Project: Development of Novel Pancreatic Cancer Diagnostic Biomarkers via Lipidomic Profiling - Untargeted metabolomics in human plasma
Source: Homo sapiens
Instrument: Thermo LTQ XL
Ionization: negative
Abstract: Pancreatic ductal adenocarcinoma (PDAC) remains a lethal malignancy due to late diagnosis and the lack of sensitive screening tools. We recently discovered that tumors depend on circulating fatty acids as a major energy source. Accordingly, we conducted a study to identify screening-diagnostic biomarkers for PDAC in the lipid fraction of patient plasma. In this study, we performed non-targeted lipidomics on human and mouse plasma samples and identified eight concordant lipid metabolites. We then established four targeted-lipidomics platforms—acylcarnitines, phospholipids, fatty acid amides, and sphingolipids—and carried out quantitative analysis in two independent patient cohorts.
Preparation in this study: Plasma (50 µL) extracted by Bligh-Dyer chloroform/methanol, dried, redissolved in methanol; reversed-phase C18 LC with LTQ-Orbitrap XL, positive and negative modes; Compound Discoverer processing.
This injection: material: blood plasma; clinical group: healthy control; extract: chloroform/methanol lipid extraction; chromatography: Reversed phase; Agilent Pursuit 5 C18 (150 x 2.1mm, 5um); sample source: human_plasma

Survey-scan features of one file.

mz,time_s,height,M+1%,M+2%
157.0,375,3.3e4,-,-
103.0,376,2.9e4,-,-
285.2,376,2.1e4,-,-
130.0,376,2.0e4,-,-
580.5,380,3.4e4,-,-
187.1,380,4.9e4,-,-
733.5,383,4.9e4,-,-
774.5,383,2.4e4,-,-
219.0,385,1.9e4,-,-
800.5,387,4.9e4,49,-
138.0,387,2.9e4,-,-
129.0,389,2.4e4,-,-
111.0,389,1.8e4,-,-
824.5,390,1.4e5,49,-
250.1,390,9.8e4,16,-
155.0,390,4.0e4,-,-
239.1,390,2.1e4,-,-
187.1,396,3.1e4,-,-
163.0,397,1.6e4,-,-
800.5,398,4.7e4,42,-
826.5,398,2.0e4,-,-
737.5,400,1.3e4,-,-
747.6,401,3.0e5,43,11
145.7,401,9.1e3,-,-
115.1,403,1.1e4,-,-
139.0,403,7.1e3,-,-
850.6,408,7.5e4,50,13
762.5,411,9.9e3,-,-
776.5,413,4.5e4,45,-
582.5,416,2.8e4,-,-
826.6,418,9.0e4,51,13
138.0,419,1.2e4,-,-
251.1,420,1.4e4,-,-
852.6,422,1.4e4,-,-
129.0,424,3.0e4,-,-
802.6,429,1.3e5,45,12
746.5,433,1.2e4,-,-
103.0,435,3.1e4,-,-
138.0,435,2.1e4,-,-
131.1,435,1.9e4,-,-
